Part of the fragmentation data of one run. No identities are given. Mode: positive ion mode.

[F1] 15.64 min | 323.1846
Top (>50%) | 323.183
Mid (5-20%) | 109.094	289.205	305.153	105.064	271.160	121.084	304.170	280.141	278.121	91.044	120.041	211.097	306.135	92.042	307.180	269.196	106.067	262.108	131.047	94.063	130.153	141.123
Low (<5%) | 134.063	272.219	309.057	103.055	287.101	110.995	122.106	321.141	296.244	276.168	290.184	264.094	144.043

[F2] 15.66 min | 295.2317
Top (>50%) | 277.210	117.067	103.058	120.077	107.080	118.048
High (20-50%) | 105.067	283.106	258.158	93.071	150.046	255.121	116.061	267.088	295.235	141.047	261.196	125.020	280.103	181.127	121.037	92.047
Mid (5-20%) | 277.091	268.923	275.271	277.821	119.948	159.104	274.699

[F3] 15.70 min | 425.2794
Top (>50%) | 371.257	353.247
Mid (5-20%) | 372.256	354.252	335.242	105.068
Low (<5%) | 373.266	425.280	389.268

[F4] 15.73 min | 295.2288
Top (>50%) | 103.051	95.046	105.064
High (20-50%) | 122.075	280.075	91.045	107.092	275.178	277.210	135.108	115.052	109.063	100.066	133.078	251.132	276.063	121.086	241.191
Mid (5-20%) | 293.152	277.047	281.041

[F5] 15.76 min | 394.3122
Top (>50%) | 394.309
Mid (5-20%) | 98.094
Low (<5%) | 392.298	99.098	91.051	378.282	350.264	120.047	121.033	289.211	279.218	105.084	277.208	135.081	115.052	260.155	338.276	323.237	338.148	126.136	173.132	296.045	306.221	353.155	276.127

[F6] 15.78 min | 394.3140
Top (>50%) | 394.309
Mid (5-20%) | 98.093
Low (<5%) | 392.287	350.273	100.071	117.065	272.208	143.086	277.212	377.259	99.088	105.964	302.138	376.219	278.123	98.033	110.053	284.111	106.091	293.207	282.105	337.187	260.040	271.085

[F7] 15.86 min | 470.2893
Top (>50%) | 470.287
High (20-50%) | 468.300
Mid (5-20%) | 451.281	330.122	413.350	453.323	416.329	372.213	292.219	313.236	279.210	397.302	120.045	353.237	271.225	379.303	131.079	387.285	414.302	335.133	348.269
Low (<5%) | 398.312	452.275	348.155	298.201	328.135	339.097	293.084	329.221	389.138	399.304	412.393	303.078	433.149	436.307	434.251

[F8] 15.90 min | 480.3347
Top (>50%) | 426.295	337.253
High (20-50%) | 444.308	464.291	425.307
Mid (5-20%) | 411.275	412.290	427.289	327.210	136.070	429.283	445.323	303.106	400.264	319.246	478.318	99.003	407.318	446.304	335.231	442.342	406.317	293.207	352.102	288.178	349.186	402.160	357.192	397.268	446.095	466.279	316.054	460.359	396.287	444.126	261.142

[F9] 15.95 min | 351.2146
Top (>50%) | 351.215
Mid (5-20%) | 349.199	296.216
Low (<5%) | 305.087	315.216	110.109	274.081	122.073	333.120	90.037	335.253	101.992	292.105	295.026	116.051	295.264	304.135	104.047	271.133	273.182	283.130	94.075	268.101	151.098	260.083	297.229	273.101	279.240	277.217	289.213	268.177	287.204	288.120	290.066	309.155	335.151

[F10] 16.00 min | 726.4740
Top (>50%) | 551.403	550.392
High (20-50%) | 552.407
Mid (5-20%) | 533.397	353.227	553.407	532.375	271.202	515.394	497.375
Low (<5%) | 102.087	455.349	337.244	516.393	514.372	319.235	534.400	253.194	498.366	146.056	126.088	354.228

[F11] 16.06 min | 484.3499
Top (>50%) | 482.373	481.357	429.308	339.261	467.282	355.260	149.119	386.125	469.276	271.156	308.216	258.074
High (20-50%) | 396.283	100.080	105.068	91.051	340.098	133.095	378.116	430.286	257.262	354.241	468.326	422.356	465.352	296.173	446.307	171.110	277.131	297.132	117.086	353.249	124.024	163.056	447.311	467.433

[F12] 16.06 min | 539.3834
Top (>50%) | 357.275	539.379
High (20-50%) | 339.262
Mid (5-20%) | 359.269	502.317	105.074	537.315	520.271	353.242	358.281	501.322	259.152	100.071	168.102	275.190	121.097	291.195	310.045	318.128	354.234	518.413	504.292	277.117	446.227	288.233	265.195	381.207	287.200	312.081	338.165	307.204	327.171	385.190	355.108	355.273	430.291

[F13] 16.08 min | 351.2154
Top (>50%) | 351.213
Low (<5%) | 296.234	289.213	335.231	292.143	112.048	278.211	297.230	349.203	107.081	318.124

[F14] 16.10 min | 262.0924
Top (>50%) | 126.036	262.090
High (20-50%) | 99.023
Mid (5-20%) | 127.036	97.009	113.026
Low (<5%) | 128.030

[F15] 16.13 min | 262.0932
Top (>50%) | 126.035
High (20-50%) | 99.022
Mid (5-20%) | 127.038	97.008	113.029
Low (<5%) | 128.031

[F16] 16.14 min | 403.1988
Top (>50%) | 385.308	105.065
High (20-50%) | 386.317	107.079	262.083
Mid (5-20%) | 109.106	355.260	121.094	351.230	356.273	349.205	95.085	333.218	366.208	129.052	155.096	133.060	389.315	93.060	275.141	346.205	385.128	148.118	330.031	127.069	329.244	384.229	338.097	101.051	119.082	256.091	289.153	323.274	341.120	387.226	159.114

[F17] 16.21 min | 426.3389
Top (>50%) | 380.327
High (20-50%) | 381.335	98.092
Mid (5-20%) | 398.304
Low (<5%) | 382.335	409.263	353.253	364.290

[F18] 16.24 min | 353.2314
Top (>50%) | 353.230
Mid (5-20%) | 335.217
Low (<5%) | 351.210	336.214	112.042	319.231	140.036	337.213	301.168	119.079	292.097	97.068	120.039

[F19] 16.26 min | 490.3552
Top (>50%) | 490.350	100.072
High (20-50%) | 472.340	456.347
Mid (5-20%) | 435.333	101.063	473.344	337.249	118.082	105.067	454.343	119.086
Low (<5%) | 457.330	436.343	438.329	474.365	355.257	319.248

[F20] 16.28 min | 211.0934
Top (>50%) | 115.054
High (20-50%) | 140.049
Mid (5-20%) | 116.055	169.075	139.053	141.055
Low (<5%) | 168.068	142.064	211.090	114.040

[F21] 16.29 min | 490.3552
Top (>50%) | 100.072	490.351
High (20-50%) | 472.340
Mid (5-20%) | 456.340	435.335	101.062	473.343	105.068	474.349	454.332	337.245
Low (<5%) | 355.262	118.085	457.331	107.083	119.082

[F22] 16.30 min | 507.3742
Top (>50%) | 490.352
High (20-50%) | 100.073	491.354
Mid (5-20%) | 472.336	471.326	396.293
Low (<5%) | 492.355	436.342	473.332

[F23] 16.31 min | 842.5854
Top (>50%) | 513.335	512.329	353.229
High (20-50%) | 514.331	354.235
Mid (5-20%) | 439.196	436.296	280.157	313.233	355.261	515.296	438.218	286.198	435.091	434.229	426.300	479.215	502.329	136.064	595.226	369.185	401.218	437.322	517.110	457.381	513.162
Low (<5%) | 348.972	433.692	503.252	592.182	310.052	403.236	511.355	534.267	334.101	343.212

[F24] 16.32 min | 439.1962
Top (>50%) | 280.144
High (20-50%) | 308.138
Mid (5-20%) | 281.141	437.307	119.086	401.307	309.148
Low (<5%) | 282.153	373.275	296.198	405.261	423.276	403.239	100.063	439.197

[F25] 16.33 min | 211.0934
Top (>50%) | 115.053
High (20-50%) | 140.049
Mid (5-20%) | 116.055	169.076	141.055	168.068
Low (<5%) | 142.064	139.054	113.037	211.090	167.059

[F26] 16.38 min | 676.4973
Top (>50%) | 676.490
High (20-50%) | 313.234
Mid (5-20%) | 658.478	295.228	441.386	353.231	659.483	100.069
Low (<5%) | 459.389	424.350	442.373	314.243	541.392	277.211	321.249	460.394	154.087	107.079	269.093	296.230	121.096	349.197	674.413	431.274	559.404	351.214	355.265	347.168	101.073	477.419	269.162	373.270	542.398	354.226	425.358	443.377

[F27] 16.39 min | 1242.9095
Top (>50%) | 373.273
High (20-50%) | 834.608	374.276	835.607	817.579
Mid (5-20%) | 426.320	818.583	391.283	355.263	836.613	431.274
Low (<5%) | 427.329	375.278	839.556	819.587

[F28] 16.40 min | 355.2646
Top (>50%) | 353.231
Mid (5-20%) | 335.213
Low (<5%) | 105.068	117.062

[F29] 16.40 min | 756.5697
Top (>50%) | 313.236
High (20-50%) | 295.226	314.239
Mid (5-20%) | 277.215	353.229	296.228	426.313	373.276
Low (<5%) | 348.266	315.240

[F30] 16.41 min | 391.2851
Top (>50%) | 355.261	373.274
High (20-50%) | 356.265	105.067
Mid (5-20%) | 374.281	119.082	91.050	337.244	95.079	133.099	107.085	319.249	147.113
Low (<5%) | 357.275	338.260

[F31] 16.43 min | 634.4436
Top (>50%) | 634.437	616.426
High (20-50%) | 353.223	617.434	598.426
Mid (5-20%) | 493.392	373.270	295.220	618.435	307.187	355.252	305.170	339.259	494.393	599.408	100.034
Low (<5%) | 321.239	632.364	367.129	615.420	397.311	121.100	600.416	396.288	431.275	631.341	439.327	619.289	617.264	340.267	341.230	581.385	335.213	297.222	522.355	260.150

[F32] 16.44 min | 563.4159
Top (>50%) | 527.383	545.396
High (20-50%) | 546.391	528.384
Mid (5-20%) | 563.416	509.401	529.369	510.411	279.158	547.417	129.102	422.340	337.251	119.087
Low (<5%) | 517.387	511.391	545.182

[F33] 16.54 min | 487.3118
Top (>50%) | 355.262
High (20-50%) | 373.271	356.265
Mid (5-20%) | 374.275	337.252
Low (<5%) | 319.238	357.268

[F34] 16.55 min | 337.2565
Top (>50%) | 294.214	318.106	295.219	335.203	319.256	275.273	133.080	256.744	273.197	304.234
High (20-50%) | 263.183
Mid (5-20%) | 320.237	323.101

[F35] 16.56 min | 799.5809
Top (>50%) | 373.266	355.261
High (20-50%) | 374.273	356.251	393.227
Mid (5-20%) | 337.255	392.199	357.264	391.235	113.051	781.539	273.179	394.334	357.176	375.352	361.275	320.237	133.095	371.359	787.583	261.181	337.370	396.319	310.259	394.206	354.285	393.057	338.202	375.219	779.212	344.112	395.264	593.337	782.260	503.004	220.074

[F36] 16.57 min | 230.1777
Top (>50%) | 128.102
High (20-50%) | 132.101
Mid (5-20%) | 116.041	113.015	115.071	117.053	119.081	127.042	188.132	171.140	126.090

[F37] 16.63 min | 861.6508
Top (>50%) | 382.316	400.328	418.338	399.320	381.314	454.350	417.332
High (20-50%) | 363.305	364.306	374.278	355.257	455.357
Mid (5-20%) | 365.312	826.625	844.641	438.308	109.098	455.185	435.340	383.318	845.652	436.345	356.278	419.333	373.273	827.632	271.200	107.087	808.618	280.148	401.325	861.655
Low (<5%) | 809.626	110.101	272.212	281.215

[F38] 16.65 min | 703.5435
Top (>50%) | 703.535
Mid (5-20%) | 355.266	373.271	424.358	296.058	296.123	128.106	442.378
Low (<5%) | 441.380	686.526	685.513	321.257	295.052	426.313	339.260	374.255	459.398	477.396	295.213	523.380	107.082	357.251	95.081	425.356	353.228	314.245	290.242	356.260	277.210	293.103	559.436	297.126	276.220	431.265	477.275	275.192

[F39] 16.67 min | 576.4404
Top (>50%) | 558.422
High (20-50%) | 540.416	559.430	541.416
Mid (5-20%) | 145.134	560.432	373.271
Low (<5%) | 128.104	396.285	339.269	355.263	438.272	542.410	558.591	414.290	321.247	557.406

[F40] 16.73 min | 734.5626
Top (>50%) | 355.260	426.319
High (20-50%) | 373.275	717.530	427.323
Mid (5-20%) | 326.266	718.530	356.263	311.220	374.278	273.207	700.516	699.506	293.205	255.207	319.243
Low (<5%) | 391.280	275.203	325.190	329.225	309.215	719.539	428.330	327.257

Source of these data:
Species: Streptomyces
Instrument: GCT
Sample: setting: marine sponge-associated; material: bacterial culture isolated from marine sponge
Project: Streptomyces from around Sabang island
